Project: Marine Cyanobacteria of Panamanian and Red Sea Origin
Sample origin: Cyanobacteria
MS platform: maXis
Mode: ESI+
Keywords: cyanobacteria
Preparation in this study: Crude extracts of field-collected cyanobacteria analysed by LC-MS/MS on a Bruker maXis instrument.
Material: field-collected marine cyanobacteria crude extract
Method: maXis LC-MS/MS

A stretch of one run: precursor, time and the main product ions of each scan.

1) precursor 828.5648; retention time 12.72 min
207.135 7
221.085 8
288.162 10
299.052 7
306.167 9
316.150 7
328.155 7
374.159 17
546.305 11
636.463 7
656.421 9
658.427 10
716.437 11
718.441 12
768.530 17
769.536 7
770.556 10
771.551 8
772.572 7
825.584 7
826.553 7
828.560 100

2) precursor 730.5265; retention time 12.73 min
146.117 22
187.072 15
193.082 14
233.080 51
235.102 12
237.076 16
251.091 19
261.080 32
279.086 100
279.136 12
280.090 14
297.098 26
353.156 15
561.340 19
618.400 15
621.364 16
673.467 29
726.644 15
727.513 17
728.004 15
728.510 24
730.525 65

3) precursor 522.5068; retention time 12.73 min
107.087 7
123.115 9
133.099 7
171.112 7
189.161 9
237.128 9
243.108 9
412.384 7
424.368 8
425.377 21
479.333 8
479.393 8
482.418 9
483.368 10
501.396 10
505.457 7
506.405 8
519.393 33
519.468 15
520.407 31
520.489 100
522.503 89

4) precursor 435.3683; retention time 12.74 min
109.100 17
121.100 10
135.120 16
147.121 14
149.135 7
151.077 9
151.147 13
156.083 8
176.075 8
189.163 9
199.148 7
203.180 10
273.265 8
309.313 7
385.381 11
400.004 8
414.370 8
417.253 7
432.327 9
432.372 12
433.349 43
435.367 100

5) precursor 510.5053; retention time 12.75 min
195.121 8
241.202 8
265.260 7
305.192 8
342.185 8
372.868 8
409.345 9
411.364 10
467.326 11
469.356 11
489.404 9
489.820 11
492.339 8
492.448 11
493.405 10
496.486 10
507.394 16
507.471 11
508.342 14
508.398 12
508.484 100
510.504 92

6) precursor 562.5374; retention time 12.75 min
146.117 7
219.187 6
221.134 8
248.205 6
267.175 8
308.207 6
313.144 5
323.087 17
331.143 8
378.167 6
380.169 6
435.209 7
461.388 6
471.387 6
531.358 6
533.528 6
544.395 5
559.409 16
559.510 24
560.394 19
560.521 100
562.536 69

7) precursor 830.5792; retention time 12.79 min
225.041 7
232.105 5
249.114 5
272.167 5
277.110 13
295.116 14
299.063 7
302.173 5
306.176 6
334.168 9
335.170 6
352.178 6
355.067 6
357.077 5
374.162 11
658.447 6
719.464 6
768.549 10
770.555 9
771.557 6
828.560 72
830.575 100

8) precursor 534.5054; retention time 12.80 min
137.131 13
148.076 8
173.137 10
213.167 8
254.247 9
259.238 10
264.182 12
281.300 18
282.280 61
299.307 12
433.349 10
435.359 10
437.380 14
438.385 9
491.391 8
495.342 9
531.386 13
531.461 10
532.331 8
532.395 19
532.488 73
534.502 100

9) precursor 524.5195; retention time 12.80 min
122.098 10
124.118 7
133.102 10
144.083 7
166.110 7
269.230 11
313.155 8
322.201 7
347.244 7
425.383 8
427.399 11
481.354 12
506.397 9
510.512 11
521.365 8
521.401 16
521.489 20
522.372 12
522.421 21
522.502 100
522.595 14
524.517 94

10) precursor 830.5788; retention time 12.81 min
277.104 13
285.012 8
288.157 13
295.115 25
296.119 9
306.168 13
316.156 18
334.166 22
352.172 11
355.068 7
374.157 8
598.405 7
658.425 12
710.529 7
719.464 10
720.468 9
768.535 11
769.539 7
770.550 24
771.560 12
828.555 50
830.573 100

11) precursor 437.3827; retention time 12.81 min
47.953 8
97.099 7
109.101 14
123.115 8
133.099 10
135.118 8
137.134 10
161.130 7
165.168 8
171.108 7
180.182 8
187.150 7
189.129 8
191.173 11
205.200 7
239.185 8
261.263 8
421.382 8
434.377 14
435.223 18
435.365 100
437.380 96

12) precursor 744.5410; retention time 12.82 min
146.118 14
205.085 35
223.095 12
233.082 11
251.091 54
252.086 10
269.101 13
270.112 8
463.227 7
502.443 9
575.359 13
630.392 15
632.410 15
635.376 14
636.373 8
687.474 14
693.352 10
709.379 100
740.675 15
741.673 19
742.516 64
744.533 74

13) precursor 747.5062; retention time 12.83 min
146.118 4
205.087 15
223.097 3
233.080 8
251.090 41
252.096 7
269.104 9
463.235 4
523.244 3
575.356 10
576.359 3
632.405 4
635.372 7
687.477 9
688.490 4
695.342 4
709.379 100
710.383 29
711.378 31
744.533 9
745.538 5
747.499 65

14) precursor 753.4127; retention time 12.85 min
146.117 3
253.086 3
263.094 3
502.447 7
503.448 3
516.454 4
577.358 3
693.343 5
694.349 3
695.340 5
696.343 3
709.379 100
710.382 63
710.476 3
711.378 83
712.381 37
713.382 7
749.508 10
750.513 6
751.508 7
751.639 6
753.421 3

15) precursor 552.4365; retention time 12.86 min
134.101 15
145.101 16
147.119 25
157.102 25
201.167 18
205.158 40
223.146 15
336.243 62
337.249 15
338.254 16
406.325 25
459.355 15
460.366 17
472.372 55
473.371 32
474.380 17
549.524 37
550.355 22
550.425 16
550.535 100
550.628 72
552.434 49

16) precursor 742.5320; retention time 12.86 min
146.116 11
205.086 27
233.081 15
244.133 8
251.092 77
269.104 20
290.137 9
308.148 8
381.227 11
441.246 10
463.226 14
502.448 25
503.448 11
515.330 10
572.395 8
575.359 13
630.396 16
635.372 12
684.511 9
687.471 19
740.674 29
742.523 100

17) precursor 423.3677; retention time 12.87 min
109.099 17
111.118 10
123.116 10
137.130 8
138.143 9
145.099 7
155.082 8
170.101 8
201.131 8
233.224 7
241.112 8
244.219 8
378.306 7
390.396 8
403.391 10
405.394 8
407.377 9
421.166 10
421.205 23
421.264 10
421.350 34
423.365 100

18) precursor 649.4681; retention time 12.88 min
109.102 7
122.096 6
146.117 17
149.057 8
163.154 5
195.065 9
213.075 40
214.078 6
264.263 5
405.186 5
423.197 11
477.316 11
478.324 6
535.322 25
536.320 5
537.338 17
589.448 12
590.445 7
646.619 9
647.448 72
647.635 7
649.463 100

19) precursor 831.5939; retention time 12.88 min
242.152 8
277.105 10
285.010 7
287.014 5
295.117 10
299.058 9
305.172 5
306.171 5
332.149 6
334.166 12
355.073 7
551.269 5
577.128 6
718.445 5
719.470 11
770.555 14
771.555 9
772.540 5
828.554 8
828.602 6
829.568 9
831.587 100

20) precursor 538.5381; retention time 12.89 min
149.133 8
257.230 8
268.092 7
281.290 8
282.280 42
283.282 13
299.302 8
437.382 11
439.388 7
449.372 8
499.356 7
519.331 7
521.436 7
522.516 7
523.415 10
535.362 11
535.410 29
535.504 22
536.359 10
536.422 33
536.518 100
538.531 61

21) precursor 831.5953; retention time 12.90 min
221.090 8
225.041 9
239.094 9
259.095 10
270.146 8
277.106 24
281.044 8
288.157 12
295.115 28
299.066 8
352.173 8
355.070 13
426.248 9
538.366 9
553.285 13
554.289 8
607.344 8
719.467 18
770.553 15
828.559 13
829.591 14
831.592 100

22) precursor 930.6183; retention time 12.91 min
354.168 12
372.181 12
390.191 16
460.230 13
492.253 27
493.254 14
505.222 9
519.238 16
520.247 49
521.250 19
652.326 10
653.336 17
654.332 14
868.587 11
869.602 10
870.562 57
871.566 30
872.570 16
885.537 11
927.667 10
928.612 100
930.624 28

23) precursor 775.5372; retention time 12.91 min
146.119 19
607.344 6
645.392 12
663.406 22
664.421 8
771.663 9
772.552 7
772.589 12
773.425 9
773.588 48
775.531 100

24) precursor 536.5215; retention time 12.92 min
128.108 8
142.065 8
179.133 8
183.115 9
245.202 8
251.176 10
281.287 7
282.279 17
283.278 8
437.378 25
438.378 9
439.391 10
489.811 8
495.383 9
499.405 14
520.488 11
533.401 11
533.498 8
534.369 15
534.407 20
534.500 85
536.516 100

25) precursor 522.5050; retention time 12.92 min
108.091 7
125.134 7
179.082 11
197.098 7
262.175 8
268.274 7
282.188 8
285.140 7
421.353 9
423.365 8
424.371 7
479.379 11
481.348 9
481.408 9
483.356 8
493.492 8
519.393 11
519.425 9
519.473 14
520.401 19
520.486 100
522.502 83

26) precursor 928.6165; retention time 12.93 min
308.163 11
323.112 12
326.175 14
372.183 18
390.192 28
460.225 29
461.229 16
492.253 36
493.256 15
519.240 12
520.247 83
521.250 30
591.259 28
607.257 14
652.328 12
653.333 27
654.338 24
868.593 19
869.592 15
870.565 56
871.572 31
928.614 100

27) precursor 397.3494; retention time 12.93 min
83.928 12
97.066 13
110.068 8
126.144 13
135.118 9
137.133 12
143.084 11
145.100 15
157.099 8
159.117 16
170.100 9
187.147 12
213.162 8
229.197 8
313.324 12
379.337 11
379.389 9
394.404 16
395.159 10
395.335 10
395.368 27
397.349 100

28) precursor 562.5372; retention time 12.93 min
122.099 11
135.913 8
165.148 8
193.054 9
213.167 10
282.278 10
340.239 8
342.307 7
347.237 8
436.238 8
461.379 14
486.358 8
520.378 10
528.895 8
545.490 9
546.511 15
559.377 13
559.509 21
560.421 21
560.428 15
560.518 85
562.537 100

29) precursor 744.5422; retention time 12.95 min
146.118 7
187.077 6
205.088 7
233.082 10
234.148 7
251.092 68
252.098 10
262.145 13
269.104 21
270.104 7
308.151 14
503.449 7
572.393 12
575.356 8
632.414 16
633.413 6
684.522 17
685.519 7
687.482 10
741.690 11
742.525 13
744.540 100

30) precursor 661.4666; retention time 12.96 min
135.122 5
146.120 3
197.077 4
225.076 12
250.233 3
251.091 5
398.899 3
437.211 9
469.335 3
489.329 3
549.339 12
550.339 4
599.486 4
601.451 3
658.576 4
658.626 5
659.371 3
659.427 6
659.477 10
659.575 3
659.632 7
661.466 100

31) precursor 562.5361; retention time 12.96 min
121.102 9
122.097 14
149.096 15
237.126 8
261.225 14
282.277 24
310.310 14
311.117 11
325.250 10
461.379 11
463.395 8
534.504 9
543.482 10
545.448 9
548.520 12
559.384 23
559.421 22
559.507 29
560.398 28
560.433 23
560.520 100
562.531 91

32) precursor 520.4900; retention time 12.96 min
109.099 9
135.111 7
216.192 10
224.151 10
229.081 10
256.184 8
257.177 11
425.382 14
474.374 8
478.365 16
478.422 10
481.351 10
483.364 8
502.462 13
517.376 15
517.409 18
517.453 19
518.311 9
518.387 19
518.406 21
518.471 79
520.490 100

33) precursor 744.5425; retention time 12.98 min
146.117 6
205.087 20
233.081 12
251.091 56
252.096 8
269.103 11
290.137 9
308.148 10
463.232 9
489.320 7
503.451 9
520.285 6
570.382 5
572.391 11
632.412 14
633.415 6
635.373 9
684.521 11
741.681 9
742.526 11
742.677 9
744.539 100

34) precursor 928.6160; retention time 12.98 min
326.180 15
460.223 50
461.232 16
492.251 50
493.262 26
520.245 97
521.247 39
522.251 18
565.269 13
591.265 17
607.262 22
608.258 16
633.304 14
653.336 52
654.339 19
868.634 16
869.617 37
870.566 100
871.570 81
872.560 27
926.662 27
928.613 81

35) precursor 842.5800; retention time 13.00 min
272.166 4
282.149 6
300.161 9
318.170 11
328.154 9
346.165 31
347.169 10
364.176 7
503.245 81
504.248 25
505.251 7
521.256 23
522.263 6
565.246 100
566.249 32
567.251 6
670.429 6
730.449 5
782.551 17
783.569 8
784.571 4
842.576 86

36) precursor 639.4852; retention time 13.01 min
133.065 12
146.116 7
151.075 10
161.057 6
179.071 11
197.083 13
207.065 22
225.077 100
226.081 18
243.085 18
309.195 6
355.214 17
394.256 6
467.336 14
468.340 12
636.492 7
636.552 14
636.633 7
637.422 7
637.469 6
637.552 6
637.620 6

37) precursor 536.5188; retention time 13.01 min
122.108 7
135.115 12
141.130 8
147.122 6
161.134 8
203.147 6
213.158 7
221.136 6
269.216 5
291.189 7
367.231 5
435.357 10
436.367 10
437.389 6
518.414 7
520.411 6
533.375 14
533.446 8
533.490 31
534.385 20
534.503 62
536.521 100

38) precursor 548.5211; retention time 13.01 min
107.089 8
122.096 10
159.112 8
171.117 8
224.150 8
241.162 9
297.226 10
298.341 11
323.197 8
324.134 11
373.386 8
449.377 17
451.396 10
460.372 10
472.381 11
502.271 8
510.375 9
545.391 12
545.484 16
546.408 22
546.499 72
548.517 100

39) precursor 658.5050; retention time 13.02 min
151.075 5
161.060 11
179.071 15
189.054 11
197.081 4
207.066 29
225.076 100
226.081 7
243.086 5
377.193 17
437.214 10
467.336 5
489.319 34
490.324 9
546.377 7
547.379 5
549.339 22
550.346 7
601.446 30
602.447 9
656.483 10
658.499 23

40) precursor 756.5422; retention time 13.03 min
118.122 12
122.097 11
256.127 9
274.148 8
292.155 10
299.063 8
302.139 8
303.140 6
317.172 9
320.151 26
341.013 6
472.269 8
474.407 8
503.447 7
504.450 10
584.393 14
644.413 9
696.520 17
697.517 12
754.565 8
754.690 24
756.537 100

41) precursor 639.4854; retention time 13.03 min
122.099 8
146.116 9
147.046 6
151.074 7
161.059 28
179.071 31
189.052 25
197.080 10
207.065 19
225.076 100
226.081 15
243.087 26
264.125 6
282.135 6
355.212 26
467.331 16
468.343 12
636.549 12
636.633 7
637.428 11
637.547 6
637.647 6

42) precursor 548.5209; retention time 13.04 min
137.131 11
147.111 13
175.145 9
185.102 8
206.197 8
239.181 7
346.281 8
397.795 8
437.377 8
449.376 8
451.384 13
460.366 9
472.368 8
507.358 9
530.470 7
531.446 8
545.374 11
545.430 17
545.498 10
546.403 19
546.503 93
548.516 100

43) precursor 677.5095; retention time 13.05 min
122.098 13
128.029 10
136.119 6
143.996 6
146.117 18
171.120 5
199.122 8
295.294 6
345.249 5
435.283 10
436.280 7
590.473 16
591.477 7
659.498 5
661.502 6
674.375 8
674.430 12
674.472 5
675.382 5
675.458 17
675.539 9
677.503 100

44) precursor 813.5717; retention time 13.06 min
146.119 9
175.083 5
278.094 6
291.193 9
311.296 6
321.201 6
437.218 6
516.381 6
533.262 12
534.261 49
535.269 91
536.273 36
537.278 19
661.473 6
685.468 7
809.532 11
809.604 9
811.350 6
811.497 7
811.539 9
811.684 6
813.566 100

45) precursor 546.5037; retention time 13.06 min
109.101 7
122.095 28
174.124 9
181.096 7
189.163 9
199.110 8
240.156 8
277.181 11
349.197 7
361.241 8
447.370 9
448.372 10
507.358 12
525.436 7
530.438 9
543.378 10
543.420 25
543.578 7
544.312 9
544.406 25
544.487 42
546.500 100

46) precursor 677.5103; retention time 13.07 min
122.098 13
128.035 7
146.116 20
248.141 8
257.137 6
274.136 6
320.152 10
321.169 8
325.098 8
348.253 11
417.283 6
435.282 24
436.293 8
590.473 12
659.445 7
674.462 10
674.516 8
674.643 6
675.462 16
675.533 14
675.635 6
677.503 100

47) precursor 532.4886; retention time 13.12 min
123.116 9
185.007 12
199.119 10
230.193 9
256.118 10
268.199 12
306.179 12
365.230 10
437.395 16
486.326 15
491.426 8
493.331 9
493.403 8
512.437 8
518.478 8
529.373 18
529.416 8
529.462 22
529.571 9
530.403 31
530.471 40
532.487 100

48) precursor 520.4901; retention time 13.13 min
161.134 8
165.132 8
201.131 9
240.176 8
249.158 11
273.225 11
384.324 6
421.399 11
477.362 9
480.393 6
481.345 12
501.451 6
502.482 6
503.446 13
505.379 7
506.468 10
517.374 9
517.423 28
517.463 16
518.393 12
518.468 69
520.484 100

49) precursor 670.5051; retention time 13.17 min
122.094 7
128.108 7
133.092 7
146.117 12
227.151 7
270.178 6
294.141 8
335.130 9
337.233 12
339.273 8
344.056 7
428.246 9
446.252 15
526.335 8
558.376 30
559.379 24
560.371 9
629.369 6
667.421 6
667.468 7
668.595 8
670.504 100

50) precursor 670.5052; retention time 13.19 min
111.952 5
124.091 5
137.129 5
146.118 19
163.108 5
177.090 6
283.268 6
334.124 5
337.236 5
354.385 6
373.275 6
428.245 4
446.253 24
447.255 7
497.388 7
558.379 40
559.380 11
667.430 8
668.489 5
668.570 7
668.613 17
670.503 100

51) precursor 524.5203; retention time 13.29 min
163.145 7
175.015 10
243.109 7
248.105 6
273.148 8
445.011 8
481.405 8
485.367 7
486.386 7
487.390 8
504.405 7
506.462 10
508.473 9
521.418 14
521.488 15
521.822 7
522.372 8
522.404 17
522.443 10
522.502 100
522.602 23
524.518 58

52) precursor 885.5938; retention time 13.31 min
133.103 9
146.117 9
217.109 8
339.273 7
346.354 7
535.251 6
547.277 16
549.255 5
582.884 7
592.268 6
606.279 36
607.291 100
608.287 22
609.290 17
610.297 11
627.455 5
632.477 5
881.589 7
883.727 9
885.585 63

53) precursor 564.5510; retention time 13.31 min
128.109 10
135.112 8
139.030 9
145.103 10
148.879 7
156.089 11
180.144 7
188.122 8
191.176 10
233.213 8
239.179 8
282.273 9
474.378 10
525.362 8
544.490 10
546.420 10
548.478 8
561.406 10
561.523 31
562.404 9
562.530 100
564.546 85

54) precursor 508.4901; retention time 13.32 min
169.095 5
195.073 5
251.233 8
254.200 9
257.147 5
277.194 10
286.095 8
347.195 7
461.374 9
464.251 5
467.391 5
471.316 8
489.403 6
490.432 9
493.419 7
494.444 7
505.360 6
505.404 9
505.448 14
506.398 13
506.467 32
508.488 100

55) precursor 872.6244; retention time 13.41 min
231.101 17
259.092 13
261.116 12
277.106 17
305.101 16
316.160 14
323.113 33
381.175 12
421.219 11
592.265 19
593.275 19
594.269 18
700.491 16
704.447 13
760.468 11
760.504 17
763.461 16
812.610 20
815.571 21
816.596 14
870.618 37
872.624 100

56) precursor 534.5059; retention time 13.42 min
109.103 10
155.877 10
175.154 7
183.121 7
282.275 6
351.185 10
353.325 8
437.379 13
494.394 6
495.360 6
495.426 7
498.447 10
518.456 7
518.504 9
531.363 11
531.431 21
531.482 13
531.534 13
532.420 42
532.489 59
534.505 100

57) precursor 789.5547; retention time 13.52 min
122.098 6
130.161 7
146.118 12
150.133 9
235.091 7
279.091 15
363.159 9
549.398 8
617.396 6
674.464 6
676.481 8
677.431 10
678.427 9
678.471 14
679.463 6
729.537 14
785.494 8
786.594 10
786.815 6
787.535 19
787.601 21
789.551 100

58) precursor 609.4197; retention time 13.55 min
109.077 5
122.095 11
128.102 9
146.115 21
147.121 6
187.149 5
351.994 5
368.305 5
441.231 6
442.231 6
565.417 7
588.542 6
590.568 7
592.573 6
606.432 11
606.502 15
606.595 29
606.664 8
607.436 9
607.494 8
607.602 9
609.420 100

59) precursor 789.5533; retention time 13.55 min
136.129 6
146.118 9
207.101 8
235.096 15
279.089 11
280.088 9
297.095 4
331.720 6
348.202 4
505.272 4
618.411 8
674.472 5
675.468 4
677.426 19
678.424 11
679.436 6
729.536 7
730.523 4
786.585 26
787.585 24
789.552 100

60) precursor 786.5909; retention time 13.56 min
146.114 44
189.094 24
207.098 23
235.093 25
279.088 71
297.100 49
353.159 25
505.284 18
566.314 21
595.422 18
617.403 35
673.458 27
674.461 34
675.458 21
676.474 19
677.421 68
678.438 23
729.530 35
730.529 39
768.586 21
784.568 34
786.587 100

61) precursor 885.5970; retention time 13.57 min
118.124 11
299.074 8
374.161 17
376.170 12
448.227 9
533.259 13
541.173 9
547.270 19
549.241 14
577.854 8
591.271 14
600.361 9
606.289 37
607.293 100
608.299 27
609.278 30
610.275 10
712.478 12
773.519 8
824.600 10
883.641 11
885.596 51

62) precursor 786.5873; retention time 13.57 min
161.097 24
207.103 38
217.088 42
235.099 43
261.074 22
279.088 88
280.096 21
297.097 94
318.182 21
353.157 21
505.278 29
595.421 27
617.399 41
618.401 23
674.467 20
677.420 60
678.445 39
729.524 85
730.535 38
783.586 30
784.568 40
786.588 100

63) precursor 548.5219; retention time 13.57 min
131.081 10
145.101 14
155.088 9
173.135 11
183.114 13
190.137 10
194.112 10
221.131 18
280.218 10
287.181 10
361.856 11
460.367 39
508.375 11
528.451 12
532.505 15
545.359 18
545.393 24
546.372 16
546.427 26
546.436 35
546.504 84
548.518 100
